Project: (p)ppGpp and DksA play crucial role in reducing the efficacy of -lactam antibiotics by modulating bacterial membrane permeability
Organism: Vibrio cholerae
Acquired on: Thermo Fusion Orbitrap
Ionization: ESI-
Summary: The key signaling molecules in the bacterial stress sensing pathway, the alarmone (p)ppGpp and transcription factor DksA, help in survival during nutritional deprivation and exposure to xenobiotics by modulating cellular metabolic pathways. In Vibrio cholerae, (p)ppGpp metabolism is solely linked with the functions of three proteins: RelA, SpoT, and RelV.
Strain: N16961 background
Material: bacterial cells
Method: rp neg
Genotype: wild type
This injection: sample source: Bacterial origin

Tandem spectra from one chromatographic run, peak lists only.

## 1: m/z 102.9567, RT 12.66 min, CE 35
73.4559:90  85.7074:91  90.9980:94  100.2013:100

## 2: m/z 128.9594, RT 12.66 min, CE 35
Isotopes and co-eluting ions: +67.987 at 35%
52.1709:86  52.4935:79  55.8011:79  59.1596:89
63.5043:100  89.5623:85  90.6757:80  94.0951:88
109.8333:91  126.7764:90

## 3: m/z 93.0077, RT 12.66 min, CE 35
55.9346:93  56.7602:81  60.9076:78  61.7854:77
66.3928:100  80.2811:82

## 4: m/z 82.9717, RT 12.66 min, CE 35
53.4058:96  56.8248:87  57.9205:100  64.6000:100

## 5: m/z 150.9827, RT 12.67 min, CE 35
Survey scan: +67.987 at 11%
61.8897:45  63.0028:100  106.9924:93  131.0505:45

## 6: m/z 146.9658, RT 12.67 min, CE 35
61.9881:100

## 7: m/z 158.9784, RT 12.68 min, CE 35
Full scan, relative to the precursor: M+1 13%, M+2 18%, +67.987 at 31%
68.9953:11  86.9934:15  87.0288:11  102.9884:100
120.1274:11  130.9832:83

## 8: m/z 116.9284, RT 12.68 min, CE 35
59.0134:9  73.0291:30  99.9256:100  116.9282:83

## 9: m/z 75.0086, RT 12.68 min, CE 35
53.4926:18  60.4014:19  60.4444:17  75.0085:100

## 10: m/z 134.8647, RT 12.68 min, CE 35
53.0168:14  64.9143:13  89.0239:32  134.8652:100

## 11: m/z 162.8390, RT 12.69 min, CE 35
52.2983:44  61.9880:88  65.8768:42  67.5723:45
68.4947:46  73.5889:54  81.8300:44  113.2216:47
146.5981:54  162.8389:100

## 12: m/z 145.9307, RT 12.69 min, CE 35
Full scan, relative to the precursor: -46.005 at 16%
61.9879:100  77.0210:22  78.0757:21  90.9224:26
119.1470:27

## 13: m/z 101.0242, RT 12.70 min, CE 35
52.0809:68  52.3583:100  53.9261:89  54.5140:75
70.6261:67  74.7034:75  77.7396:82  90.9480:88

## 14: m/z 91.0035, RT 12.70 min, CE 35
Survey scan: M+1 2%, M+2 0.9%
58.3709:79  61.7084:86  65.1217:85  69.9273:100
73.3162:78

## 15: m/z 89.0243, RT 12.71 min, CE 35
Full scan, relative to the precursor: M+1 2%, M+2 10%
73.9049:15  79.0919:15  89.0241:100

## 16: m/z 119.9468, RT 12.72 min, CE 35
50.5934:8  54.3353:8  59.2175:8  61.9881:100
68.2879:9  83.4797:7  94.9400:8

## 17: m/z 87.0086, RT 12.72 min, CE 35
50.8480:80  51.4330:75  54.4848:79  58.3104:75
62.6698:83  63.5201:100  69.7961:82  72.7654:91
77.8202:93  84.4190:83

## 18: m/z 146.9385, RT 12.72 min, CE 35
61.9881:100

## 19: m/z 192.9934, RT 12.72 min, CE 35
61.0235:59  62.9425:20  101.1270:20  102.9330:60
105.0136:100  112.1307:19  130.9391:23  136.8827:22
149.0032:72  154.0354:22

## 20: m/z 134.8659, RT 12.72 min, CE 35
80.9902:10  89.0240:22  111.1203:13  134.8651:100

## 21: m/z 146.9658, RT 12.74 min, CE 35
61.9881:100

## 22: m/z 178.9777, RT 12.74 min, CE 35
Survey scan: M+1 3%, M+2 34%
62.0618:3  87.0293:3  90.9978:100  94.9927:6
117.0817:3  134.9877:90  146.8949:4  178.9773:13

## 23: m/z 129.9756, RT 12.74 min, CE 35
57.0521:1  61.9881:100  103.1423:1  105.6756:1

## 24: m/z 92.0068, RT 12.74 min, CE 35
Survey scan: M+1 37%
58.9101:92  61.1913:100  65.5007:90  66.0110:86
67.3496:86  82.4632:86  87.3149:84  90.0417:81

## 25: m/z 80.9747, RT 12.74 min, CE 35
51.2539:83  64.2609:92  64.8605:83  74.2869:100
75.6811:90

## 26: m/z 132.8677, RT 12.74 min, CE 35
63.9520:12  63.9562:13  113.0677:13  132.8675:100

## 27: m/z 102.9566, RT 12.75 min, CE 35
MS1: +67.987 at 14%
52.3270:84  52.3339:100  52.3354:75  59.0808:75
61.1171:85  64.6075:89  73.2499:75  92.2551:86

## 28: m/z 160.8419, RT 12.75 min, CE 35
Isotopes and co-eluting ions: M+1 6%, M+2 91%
51.9512:31  85.0388:32  104.9858:75  160.8413:100

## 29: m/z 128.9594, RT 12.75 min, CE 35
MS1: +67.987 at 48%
53.8225:89  59.6372:73  64.3288:71  66.2201:100
71.9721:87  76.9260:80  77.3144:79  83.8779:75
94.3582:83

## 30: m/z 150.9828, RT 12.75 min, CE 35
63.0028:100  65.9885:40  94.9925:51  96.9059:48
100.9820:43  106.9925:78  109.1320:51

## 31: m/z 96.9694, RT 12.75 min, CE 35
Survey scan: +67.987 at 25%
56.8984:7  78.9588:100  79.9570:39

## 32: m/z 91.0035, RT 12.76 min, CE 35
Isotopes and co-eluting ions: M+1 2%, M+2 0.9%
50.6715:89  51.7182:99  54.4411:100  56.5454:87
68.9178:82  70.6012:86  71.3705:95

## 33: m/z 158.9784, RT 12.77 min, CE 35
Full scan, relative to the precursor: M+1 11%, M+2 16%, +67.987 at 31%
59.9065:8  68.9954:18  102.9884:100  130.9834:67

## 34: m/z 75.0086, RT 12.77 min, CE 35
50.1725:22  52.1658:24  55.5434:22  67.3748:20
75.0084:100

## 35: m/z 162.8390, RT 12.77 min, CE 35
55.0434:18  60.0214:22  61.9880:48  84.1167:22
118.9921:22  162.8390:100

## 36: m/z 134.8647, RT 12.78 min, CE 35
63.9976:14  67.9373:15  67.9663:13  88.0596:15
89.0239:50  134.8652:100

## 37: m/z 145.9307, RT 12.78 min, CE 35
51.4349:24  57.8787:25  60.3544:25  61.9880:100
68.2745:23  69.1519:27  73.9127:24  91.9005:23
107.6629:23  122.5936:28

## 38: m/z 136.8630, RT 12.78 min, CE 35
52.0682:28  93.0342:86  128.1635:31  136.8624:100

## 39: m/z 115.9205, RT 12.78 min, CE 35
70.9402:76  99.9256:82  113.9763:84  115.9205:100

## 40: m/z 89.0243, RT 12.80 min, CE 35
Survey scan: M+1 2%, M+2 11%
60.0039:16  61.9447:16  78.9498:16  89.0241:100

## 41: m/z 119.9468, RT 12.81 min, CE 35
52.3175:8  54.7258:8  60.8342:8  61.9881:100
63.2727:8  66.6943:9  66.7126:9  68.7159:9
70.6080:7

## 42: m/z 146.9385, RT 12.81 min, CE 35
61.9881:100

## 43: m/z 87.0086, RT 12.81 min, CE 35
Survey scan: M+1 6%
50.5405:74  56.6773:84  56.7177:88  61.8577:87
62.9190:81  70.7039:100  80.0700:89

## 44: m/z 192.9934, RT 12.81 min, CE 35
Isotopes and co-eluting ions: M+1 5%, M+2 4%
61.0236:58  78.0038:25  85.9942:22  102.9331:100
105.0133:85  107.1467:23  110.1359:21  137.8932:26
149.0033:81

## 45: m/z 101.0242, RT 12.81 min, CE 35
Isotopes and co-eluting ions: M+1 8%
50.4279:93  52.5380:98  66.7452:100  82.8594:95
86.3773:97  92.5589:95

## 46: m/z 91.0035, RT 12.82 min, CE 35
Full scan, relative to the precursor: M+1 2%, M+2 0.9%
68.3764:100  74.6359:96

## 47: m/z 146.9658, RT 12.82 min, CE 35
61.9881:100

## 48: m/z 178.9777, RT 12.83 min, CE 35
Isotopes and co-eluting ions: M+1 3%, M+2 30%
90.9979:100  94.9927:5  98.0598:3  121.0946:4
134.9877:94  178.9776:12

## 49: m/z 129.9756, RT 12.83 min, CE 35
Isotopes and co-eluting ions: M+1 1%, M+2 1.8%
50.1353:1  52.0940:2  59.0002:1  61.9881:100
79.1106:2  122.4835:1  122.6819:2

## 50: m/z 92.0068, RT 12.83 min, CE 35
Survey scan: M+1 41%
50.5882:85  56.6732:87  66.0732:86  74.0408:87
75.5174:87  81.7104:79  84.1602:86  86.1327:100
87.1265:85  88.3960:83

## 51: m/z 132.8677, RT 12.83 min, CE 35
60.1188:13  60.2348:14  68.1624:14  84.7994:14
87.3438:14  97.9320:16  101.6416:15  107.1371:14
118.3865:13  132.8675:100

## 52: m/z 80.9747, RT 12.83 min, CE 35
50.4971:93  52.3861:88  54.9755:95  56.7440:100
57.3004:88  60.2408:88  72.6525:83  73.5752:85

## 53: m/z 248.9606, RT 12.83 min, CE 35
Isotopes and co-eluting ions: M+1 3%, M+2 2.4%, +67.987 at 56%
92.9195:12  92.9933:7  112.9853:100  136.9098:12
141.0332:7  185.8273:6  203.0574:6

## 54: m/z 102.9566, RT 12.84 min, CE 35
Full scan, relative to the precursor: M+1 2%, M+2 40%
62.0657:85  62.3126:91  65.8031:100  74.1576:81

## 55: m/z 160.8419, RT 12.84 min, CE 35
53.8989:17  61.7890:20  67.6415:19  92.2557:17
132.9809:21  160.8419:100

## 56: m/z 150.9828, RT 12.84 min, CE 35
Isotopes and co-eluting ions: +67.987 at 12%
63.0027:84  76.8900:58  80.9524:56  94.9925:63
106.9927:100

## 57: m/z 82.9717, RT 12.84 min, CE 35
52.3143:84  54.4525:94  56.1581:87  56.8007:98
70.7510:91  71.0060:92  78.2590:100

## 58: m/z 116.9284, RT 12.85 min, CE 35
58.0532:8  73.0291:21  99.9255:100  116.9282:89

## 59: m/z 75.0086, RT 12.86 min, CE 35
60.3985:16  63.3053:16  64.3184:15  67.2657:15
67.4678:15  71.3577:18  75.0085:100

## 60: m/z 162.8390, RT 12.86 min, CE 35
61.9880:52  85.0413:26  110.8932:29  130.0269:29
137.8590:28  149.8126:30  162.8391:100

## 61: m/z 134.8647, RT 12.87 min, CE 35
59.9648:15  82.0641:11  89.0240:47  90.9137:12
134.8651:100

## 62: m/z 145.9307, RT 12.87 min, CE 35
52.7360:26  61.9879:100  64.8444:24  67.1616:27
70.6488:24  76.5978:26  78.4523:24  80.4405:24
113.8079:25  135.5850:25

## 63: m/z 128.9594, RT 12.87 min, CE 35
58.1702:82  65.3106:100  67.5813:90  78.8233:94
79.6566:77  79.7165:89  92.6576:91  98.9384:97

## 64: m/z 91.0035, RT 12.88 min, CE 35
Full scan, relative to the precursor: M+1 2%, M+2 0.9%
57.1923:83  60.9926:92  71.5122:82  74.0331:100
74.5173:89  82.6736:93

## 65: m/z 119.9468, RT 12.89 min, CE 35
50.2318:8  54.5218:9  60.9416:9  61.8005:9
61.9881:100  67.4532:8  68.4841:8  73.2191:9

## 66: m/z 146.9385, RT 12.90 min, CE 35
61.9881:100

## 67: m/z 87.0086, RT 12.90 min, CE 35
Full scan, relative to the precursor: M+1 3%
53.9877:65  56.2850:62  73.9147:72  82.8079:72
87.0086:100

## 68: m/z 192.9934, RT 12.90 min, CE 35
58.0841:31  61.0235:74  102.9331:100  105.0132:86
130.8802:27  130.9390:54  147.9299:33  149.0032:89

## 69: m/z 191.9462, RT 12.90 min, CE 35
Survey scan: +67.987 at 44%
61.9881:100  102.9485:11  172.1936:10  189.8720:10

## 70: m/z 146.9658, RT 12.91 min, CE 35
61.9881:100

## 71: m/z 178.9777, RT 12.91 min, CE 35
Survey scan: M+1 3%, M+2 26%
77.0116:3  77.1046:3  90.9979:100  94.9928:4
118.1559:3  124.8916:3  134.9877:84  141.1512:3
164.2155:3  178.9775:9

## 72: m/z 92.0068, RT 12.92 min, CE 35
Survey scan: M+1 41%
65.0140:100  71.2937:89  71.9963:90  88.6155:98
88.6942:90

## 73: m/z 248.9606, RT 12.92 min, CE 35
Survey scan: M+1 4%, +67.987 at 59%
81.8720:8  92.9196:19  112.9854:100  135.8298:8
136.9093:12

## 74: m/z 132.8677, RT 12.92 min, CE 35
62.2677:13  65.2021:15  65.2814:15  87.8605:14
92.5930:13  95.1567:13  101.8054:14  119.7520:15
126.4667:12  132.8676:100

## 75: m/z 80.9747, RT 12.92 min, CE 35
54.4682:85  57.4459:100  60.5191:94  62.2685:90

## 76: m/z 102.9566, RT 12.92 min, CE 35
60.0748:77  63.1529:84  66.1054:92  70.9496:87
73.5113:98  75.0080:100

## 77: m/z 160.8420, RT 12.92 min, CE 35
75.0847:24  88.0947:27  102.8595:27  104.9859:59
116.0356:29  160.8419:100

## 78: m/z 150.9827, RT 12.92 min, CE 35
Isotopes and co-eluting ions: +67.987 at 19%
55.5163:37  55.6699:39  63.0028:100  64.1274:37
64.5622:37  65.0470:41  72.6802:35  81.3726:34
90.9011:39  107.1798:38

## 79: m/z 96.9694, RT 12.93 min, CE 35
62.9174:7  78.9588:100  79.9570:44

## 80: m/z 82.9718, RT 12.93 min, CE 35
55.9367:83  66.0277:93  70.0304:100  77.9569:89

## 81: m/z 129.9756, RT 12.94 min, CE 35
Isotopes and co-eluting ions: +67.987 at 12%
51.3191:2  51.4061:1  61.9881:100  70.2573:1
70.9028:1  72.6141:1  79.2038:1  93.2286:1

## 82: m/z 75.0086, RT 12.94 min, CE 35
53.0098:24  53.6885:22  59.6396:25  72.2478:22
75.0083:100

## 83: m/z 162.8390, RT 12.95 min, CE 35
61.9881:41  88.9959:27  126.9652:26  150.1228:30
162.8386:100

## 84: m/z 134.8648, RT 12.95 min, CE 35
61.9376:14  82.0401:14  86.9490:16  89.0240:45
107.0363:19  126.1582:14  134.8652:100

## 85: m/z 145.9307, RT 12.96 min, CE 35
50.3072:25  52.3716:28  56.6874:26  61.9880:100
69.1991:29  73.1644:28  85.5716:26  104.5997:27
105.3969:27  111.5920:32

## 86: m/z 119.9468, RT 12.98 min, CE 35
51.6701:9  54.0178:9  54.1597:8  54.3854:9
61.9881:100  68.1607:8

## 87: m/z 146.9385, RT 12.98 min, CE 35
61.9881:100

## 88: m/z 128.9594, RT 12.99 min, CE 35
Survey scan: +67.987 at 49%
52.3158:86  58.1602:76  67.6646:81  84.6774:81
89.7517:100

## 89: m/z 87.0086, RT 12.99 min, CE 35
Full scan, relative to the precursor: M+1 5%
51.5108:100  65.4275:85  70.6640:76  77.8758:81
79.4083:77  80.5003:73

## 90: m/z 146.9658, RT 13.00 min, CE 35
61.9881:100

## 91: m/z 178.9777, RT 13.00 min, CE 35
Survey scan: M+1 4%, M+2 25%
86.9358:3  90.9979:100  94.9925:6  106.9523:3
134.9877:91  143.1140:4  162.1999:4  178.9776:6

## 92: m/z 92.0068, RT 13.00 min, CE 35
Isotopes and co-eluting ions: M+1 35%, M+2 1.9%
51.8299:85  58.9366:100  59.7937:78  61.5333:89
74.8416:87  77.1750:86

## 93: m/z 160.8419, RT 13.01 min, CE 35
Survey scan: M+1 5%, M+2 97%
52.7865:29  62.9911:29  71.4086:30  98.7177:31
104.9859:32  116.6222:30  129.2224:31  160.8417:100

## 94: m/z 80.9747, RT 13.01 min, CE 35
50.0545:88  53.0176:93  54.8922:88  56.9965:84
57.0870:96  62.9424:100  63.0865:98  65.0101:88
65.0277:87  66.9604:89

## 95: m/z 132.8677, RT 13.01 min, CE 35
59.1472:16  60.2389:15  61.7793:17  75.5898:18
75.9007:16  101.9768:15  111.5199:17  116.3152:15
126.8187:18  132.8674:100

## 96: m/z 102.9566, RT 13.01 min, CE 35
70.8374:84  78.0956:93  82.8369:100  86.6212:84
87.7553:94  88.3648:94  93.5980:84  94.0687:94
94.9421:82

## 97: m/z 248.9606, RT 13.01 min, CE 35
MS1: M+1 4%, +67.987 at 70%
92.9196:17  94.9718:7  112.9853:100  136.9096:13
161.1685:7  175.1327:7  180.9738:9  219.9675:9

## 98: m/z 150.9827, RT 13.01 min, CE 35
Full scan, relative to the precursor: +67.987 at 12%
53.0665:53  54.0574:47  63.0027:100  106.9925:71
117.1195:69  137.8207:53  146.0507:51

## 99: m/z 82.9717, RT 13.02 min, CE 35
55.7077:87  74.9633:100

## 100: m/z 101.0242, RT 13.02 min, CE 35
51.5592:89  52.5437:91  56.1596:83  64.7205:86
90.9453:100
